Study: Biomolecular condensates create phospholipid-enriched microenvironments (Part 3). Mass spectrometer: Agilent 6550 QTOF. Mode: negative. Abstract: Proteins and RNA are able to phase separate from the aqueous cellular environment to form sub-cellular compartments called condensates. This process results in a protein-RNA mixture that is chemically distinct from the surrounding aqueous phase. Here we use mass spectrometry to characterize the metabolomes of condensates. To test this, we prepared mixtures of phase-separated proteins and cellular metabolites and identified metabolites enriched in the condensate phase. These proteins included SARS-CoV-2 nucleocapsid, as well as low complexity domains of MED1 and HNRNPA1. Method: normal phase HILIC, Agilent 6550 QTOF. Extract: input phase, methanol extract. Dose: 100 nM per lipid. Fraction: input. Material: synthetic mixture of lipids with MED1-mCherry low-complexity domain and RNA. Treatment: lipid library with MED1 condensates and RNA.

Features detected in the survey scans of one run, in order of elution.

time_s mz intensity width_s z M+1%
492 170.991 2.1e4 76 - -
492 308.999 2.1e4 30 - -
494 264.967 2.3e4 9 - -
495 136.993 2.0e4 11 - -
495 220.989 2.0e4 71 - -
495 228.205 1.3e4 61 - -
495 270.990 1.2e4 19 - -
496 225.010 2.2e4 13 - -
496 267.014 1.7e4 70 - -
496 183.003 1.2e4 8 - -
496 314.927 1.0e4 64 - -
497 374.017 1.3e4 45 - -
498 273.085 3.0e4 9 - -
498 165.021 1.8e4 68 - -
498 182.989 1.5e4 8 - -
498 210.992 1.5e4 14 - -
498 220.940 1.4e4 9 - -
498 487.028 1.2e4 6 - -
498 282.034 1.1e4 41 - -
498 100.005 1.1e4 65 - -
499 370.868 3.3e4 20 - -
499 60.993 2.4e4 12 - -
499 483.135 1.9e4 11 - -
499 287.953 1.8e4 8 - -
499 336.899 1.7e4 12 - -
499 352.042 1.3e4 5 - -
499 283.013 1.2e4 5 - -
500 204.016 2.7e4 7 - -
500 327.033 1.7e4 51 - -
500 217.046 1.7e4 7 - -
500 356.010 1.5e4 16 - -
500 509.014 1.2e4 9 - -
500 285.003 1.1e4 57 - -
501 172.025 3.5e4 7 - -
501 146.045 2.5e4 7 - -
501 357.026 1.7e4 18 - -
501 180.991 1.1e4 55 - -
502 250.003 1.7e4 7 - -
502 276.998 1.5e4 20 - -
502 259.005 1.1e4 64 - -
503 112.937 2.2e4 12 - -
503 246.991 1.3e4 6 - -
503 334.017 1.2e4 8 - -
503 135.971 9.7e3 53 - -
503 409.002 9.1e3 53 - -
503 207.004 8.5e3 29 - -
503 401.016 8.3e3 53 - -
503 339.198 8.2e3 20 - -
503 140.988 7.9e3 31 - -
503 399.014 7.5e3 52 - -
504 433.015 2.0e4 33 1 36
504 39.004 1.5e4 56 - -
504 431.012 1.2e4 19 - -
504 359.005 1.1e4 13 - -
504 186.041 1.0e4 9 - -
504 304.021 1.0e4 22 - -
504 275.011 9.9e3 14 - -
504 375.015 9.1e3 22 - -
504 405.014 8.9e3 42 - -
504 229.000 7.5e3 5 - -
504 485.012 7.3e3 19 - -
504 555.012 7.2e3 19 - -
504 575.012 6.9e3 11 - -
504 407.016 6.9e3 8 - -
504 339.011 6.6e3 21 - -
504 421.014 6.4e3 4 - -
504 278.004 6.4e3 6 - -
504 543.011 6.3e3 18 - -
504 483.020 6.2e3 19 - -
504 320.010 6.1e3 9 - -
504 318.013 5.9e3 19 - -
504 521.015 5.6e3 9 - -
505 326.994 1.3e4 38 - -
505 302.015 1.1e4 33 - -
505 441.008 1.0e4 53 - -
505 647.042 9.7e3 30 - -
505 254.007 9.3e3 11 - -
505 545.014 8.3e3 18 - -
505 297.006 7.6e3 10 - -
505 216.010 7.6e3 14 - -
505 519.015 7.3e3 20 - -
505 481.016 7.2e3 26 - -
505 845.048 7.0e3 11 - -
505 503.012 6.7e3 18 - -
505 567.015 6.6e3 15 - -
505 501.016 6.6e3 11 - -
505 479.011 6.6e3 20 - -
505 425.016 6.5e3 36 - -
505 535.013 6.3e3 18 - -
505 581.021 6.2e3 14 - -
506 331.015 9.2e3 6 - -
506 473.013 8.6e3 21 - -
506 385.006 8.6e3 53 - -
506 525.011 8.4e3 13 - -
506 412.027 8.3e3 19 - -
506 427.007 8.1e3 5 - -
506 355.011 8.0e3 15 - -
506 505.013 7.8e3 22 - -
506 487.017 7.7e3 28 - -
506 581.017 7.1e3 12 - -
506 511.010 7.0e3 21 - -
506 589.019 6.9e3 8 - -
506 415.014 6.9e3 19 - -
506 547.014 6.8e3 19 - -
506 429.014 6.8e3 20 - -
506 465.013 6.6e3 5 - -
506 569.015 6.3e3 19 - -
506 471.010 6.0e3 20 - -
506 649.036 6.0e3 6 - -
507 530.991 1.7e4 19 - -
507 324.023 1.6e4 54 - -
507 303.000 1.1e4 8 - -
507 499.014 7.9e3 45 - -
507 372.015 7.7e3 10 - -
507 552.996 6.6e3 16 - -
507 265.005 6.3e3 17 - -
507 617.035 6.2e3 14 - -
507 573.011 6.2e3 11 - -
507 559.013 6.2e3 15 - -
507 549.015 6.0e3 14 - -
507 621.025 5.7e3 5 - -
508 207.051 1.1e4 10 - -
508 183.003 1.0e4 8 - -
508 305.007 8.6e3 35 - -
508 274.019 8.4e3 15 - -
508 493.011 8.0e3 22 - -
508 377.004 7.9e3 8 - -
508 437.011 6.5e3 12 - -
508 747.059 6.1e3 6 - -
508 267.126 5.4e3 6 - -
509 236.884 2.0e4 12 - -
509 244.989 1.8e4 70 - -
509 294.983 1.2e4 49 - -
509 119.035 1.1e4 63 - -
509 628.950 1.0e4 12 - -
509 393.009 9.6e3 9 - -
509 182.012 9.2e3 30 - -
509 407.142 9.0e3 18 - -
509 491.005 8.8e3 17 - -
509 475.013 8.6e3 22 - -
509 457.013 7.6e3 22 - -
509 507.015 7.5e3 12 - -
509 218.907 7.3e3 7 - -
509 381.013 7.3e3 18 - -
509 128.997 6.6e3 25 - -
509 453.007 6.4e3 17 - -
509 563.021 6.0e3 18 - -
509 397.009 5.8e3 7 - -
509 312.013 5.6e3 8 - -
509 611.020 5.5e3 7 - -
510 207.139 2.9e4 91 - -
510 336.859 2.3e4 16 - -
510 314.865 1.7e4 15 - -
510 276.997 1.4e4 53 - -
510 227.133 9.6e3 13 - -
510 361.016 8.1e3 5 - -
510 127.002 7.7e3 20 - -
510 523.011 6.6e3 19 - -
511 97.961 3.2e4 52 - -
511 199.171 3.2e4 106 - -
511 196.886 2.0e4 16 - -
511 195.926 1.3e4 13 - -
511 456.807 1.2e4 14 - -
511 193.037 7.9e3 6 - -
511 218.945 7.2e3 15 - -
511 201.113 7.0e3 20 - -
512 141.017 3.2e4 107 - -
512 118.993 2.2e4 77 - -
512 210.993 1.5e4 10 - -
512 215.348 1.1e4 20 - -
512 218.990 9.3e3 53 - -
512 177.935 9.3e3 45 - -
512 320.994 8.6e3 5 - -
512 178.963 8.4e3 19 - -
512 138.020 7.8e3 20 - -
512 152.990 7.6e3 8 - -
512 275.005 7.4e3 19 - -
512 407.012 7.3e3 9 - -
512 191.016 7.3e3 7 - -
512 259.839 7.2e3 8 - -
512 427.004 7.1e3 27 - -
512 300.012 6.8e3 14 - -
512 149.046 6.7e3 6 - -
512 319.023 6.6e3 7 - -
512 153.025 6.3e3 11 - -
512 529.016 6.0e3 10 - -
512 115.040 5.9e3 12 - -
513 455.004 1.6e4 40 - -
513 197.020 1.2e4 43 - -
513 435.007 9.9e3 41 - -
513 226.004 9.0e3 17 - -
513 337.205 8.4e3 51 - -
513 187.998 7.4e3 9 - -
513 237.147 6.7e3 16 - -
513 209.155 6.5e3 20 - -
513 281.011 5.8e3 8 - -
514 129.092 1.6e4 68 - -
514 1035.995 1.3e4 55 - -
514 227.165 1.0e4 7 - -
514 269.212 8.3e3 6 - -
514 634.058 7.4e3 30 - -
514 212.986 7.3e3 18 - -
514 178.935 7.3e3 17 - -
514 378.015 7.2e3 18 - -
514 325.009 6.6e3 11 - -
514 236.919 5.9e3 14 - -
515 241.217 3.6e4 124 - -
515 143.108 2.3e4 76 - -
515 306.962 1.8e4 68 - -
515 274.897 1.7e4 29 - -
515 296.922 1.1e4 51 - -
515 205.160 1.0e4 53 - -
515 298.024 1.0e4 52 - -
515 367.213 8.1e3 17 - -
515 188.004 7.6e3 17 - -
515 352.025 7.1e3 13 - -
515 266.022 6.4e3 10 - -
515 328.025 6.2e3 7 - -
515 215.091 5.9e3 6 - -
515 599.021 5.5e3 9 - -
516 334.863 2.4e4 33 - -
516 185.155 1.8e4 70 - -
516 272.923 1.7e4 53 - -
516 234.999 1.7e4 61 - -
516 182.995 1.5e4 5 - -
516 226.995 1.5e4 51 - -
516 357.021 1.1e4 22 - -
516 115.077 9.9e3 53 - -
516 284.942 9.8e3 20 - -
516 980.019 8.1e3 52 - -
516 79.957 7.1e3 27 - -
516 356.039 6.6e3 10 - -
516 407.017 6.6e3 7 - -
516 252.133 6.5e3 20 - -
516 406.159 6.4e3 19 - -
516 726.081 6.1e3 10 - -
516 254.009 5.9e3 8 - -
517 157.124 2.8e4 98 - -
517 252.999 2.1e4 13 - -
517 213.186 2.0e4 70 - -
517 156.928 1.9e4 50 - -
517 156.003 1.8e4 78 - -
517 236.140 1.7e4 69 - -
517 297.279 1.7e4 71 - -
517 330.027 1.3e4 11 - -
517 356.008 1.0e4 10 - -
517 185.117 8.3e3 53 - -
517 356.888 7.6e3 18 - -
517 186.085 7.1e3 14 - -
517 129.019 6.6e3 9 - -
517 254.996 6.5e3 10 - -
517 354.013 5.4e3 8 - -
517 101.002 5.4e3 6 - -
517 398.020 5.3e3 7 - -
517 314.015 5.3e3 7 - -
518 211.134 2.2e4 75 - -
518 129.056 1.7e4 70 - -
518 374.897 1.4e4 53 - -
518 197.155 8.5e3 52 - -
518 189.049 8.3e3 8 - -
518 477.002 7.5e3 22 - -
518 297.243 6.9e3 35 - -
518 452.875 6.6e3 9 - -
518 206.157 5.8e3 9 - -
519 251.129 3.5e4 112 - -
519 253.144 1.6e4 69 - -
519 418.075 1.1e4 37 - -
519 412.840 7.5e3 6 - -
519 116.072 7.3e3 6 - -
519 242.221 6.8e3 20 - -
519 465.014 6.7e3 8 - -
519 507.019 6.3e3 6 - -
519 533.014 5.2e3 7 - -
520 359.008 1.1e4 16 - -
520 423.011 9.4e3 51 - -
520 34.968 6.7e3 8 - -
520 192.911 6.2e3 4 - -
520 297.010 6.2e3 11 - -
520 388.024 6.1e3 15 - -
520 372.867 5.7e3 5 - -
520 346.015 5.5e3 6 - -
520 224.019 5.4e3 7 - -
521 238.983 1.0e4 17 - -
521 337.022 6.2e3 9 - -
521 445.007 5.9e3 9 - -
521 458.014 5.7e3 4 - -
522 276.046 2.7e4 16 - -
522 275.089 6.2e3 6 - -
523 401.995 2.0e4 11 - -
523 358.020 1.1e4 31 - -
523 517.006 7.2e3 21 - -
524 437.014 6.3e3 37 - -
525 284.048 3.4e4 16 - -
525 174.088 1.7e4 30 - -
525 331.030 1.3e4 8 - -
525 147.030 1.3e4 15 - -
525 382.017 1.2e4 18 - -
525 364.033 9.5e3 6 - -
525 365.011 6.9e3 29 - -
526 525.143 2.5e4 10 - -
526 249.976 1.5e4 42 - -
526 515.997 1.1e4 10 - -
526 219.101 1.1e4 52 - -
526 300.015 6.5e3 23 - -
527 224.059 1.0e4 11 - -
527 418.026 9.7e3 32 - -
527 244.057 9.4e3 14 - -
527 265.108 7.9e3 46 - -
527 195.067 6.8e3 5 - -
528 195.139 9.9e3 35 - -
528 317.024 9.7e3 14 - -
529 159.067 3.3e4 17 - -
529 431.014 7.0e3 33 - -
529 509.013 6.4e3 8 - -
530 235.923 1.1e4 52 - -
530 160.064 9.4e3 7 - -
530 243.023 7.5e3 7 - -
530 457.018 6.8e3 8 - -
530 458.020 6.6e3 13 - -
530 444.020 6.4e3 17 - -
530 248.019 6.2e3 9 - -
530 395.007 5.5e3 8 - -
531 157.001 1.7e4 60 - -
531 435.082 1.3e4 57 - -
531 356.038 8.7e3 7 - -
531 337.033 8.6e3 9 - -
531 231.005 8.4e3 14 - -
531 287.047 7.6e3 8 - -
531 220.046 7.3e3 4 - -
531 290.006 7.2e3 20 - -
531 461.014 6.5e3 24 - -
531 485.012 5.9e3 7 - -
531 471.009 5.6e3 8 - -
532 88.040 2.9e4 16 - -
532 190.015 2.2e4 19 - -
532 201.077 1.1e4 13 - -
532 261.031 1.1e4 17 - -
532 278.184 1.0e4 54 - -
532 460.019 8.6e3 15 - -
532 402.004 8.5e3 13 - -
532 307.007 8.5e3 28 - -
532 61.018 7.8e3 52 - -
532 272.012 7.7e3 10 - -
532 154.015 7.6e3 11 - -
532 204.993 6.8e3 39 - -
533 305.999 1.6e4 12 - -
533 156.030 1.5e4 12 - -
533 161.045 1.5e4 7 - -
533 204.016 1.2e4 15 - -
533 227.130 1.1e4 42 - -
533 421.011 9.4e3 19 - -
533 305.009 8.6e3 14 - -
533 236.006 8.3e3 13 - -
533 287.008 7.0e3 21 - -
533 254.007 6.6e3 9 - -
533 511.018 6.4e3 7 - -
533 126.905 6.1e3 6 - -
534 132.924 3.2e4 154 - -
534 171.102 1.9e4 43 - -
534 302.997 1.4e4 49 - -
534 281.103 1.2e4 58 - -
534 353.213 1.0e4 34 - -
534 376.024 9.0e3 54 - -
534 372.867 9.0e3 13 - -
534 393.020 8.0e3 10 - -
534 212.986 7.7e3 14 - -
534 509.018 6.6e3 8 - -
534 115.040 6.2e3 8 - -
534 206.157 5.4e3 11 - -
535 234.158 3.4e4 112 - -
535 301.030 2.0e4 15 - -
535 319.011 1.8e4 7 - -
535 275.165 1.7e4 69 - -
535 173.047 1.6e4 7 - -
535 616.058 1.4e4 53 - -
535 393.267 8.2e3 52 - -
535 634.065 7.9e3 20 - -
535 191.037 6.9e3 8 - -
535 378.012 6.7e3 18 - -
535 489.019 6.2e3 18 - -
535 384.014 6.1e3 8 - -
535 397.011 5.7e3 18 - -
536 294.944 1.7e4 68 - -
536 101.061 1.4e4 58 - -
536 275.050 1.3e4 16 - -
536 231.175 1.1e4 53 - -
536 121.030 1.1e4 53 - -
536 183.003 1.1e4 11 - -
536 320.998 1.0e4 39 - -
536 295.158 1.0e4 53 - -
536 270.252 9.8e3 52 - -
536 469.015 8.2e3 26 - -
536 508.045 8.2e3 43 - -
536 241.004 7.0e3 11 - -
536 270.007 6.1e3 10 - -
536 617.047 6.0e3 27 - -
536 709.010 5.9e3 7 - -
536 380.017 5.3e3 6 - -
537 548.944 2.0e4 10 - -
537 367.012 1.6e4 27 - -
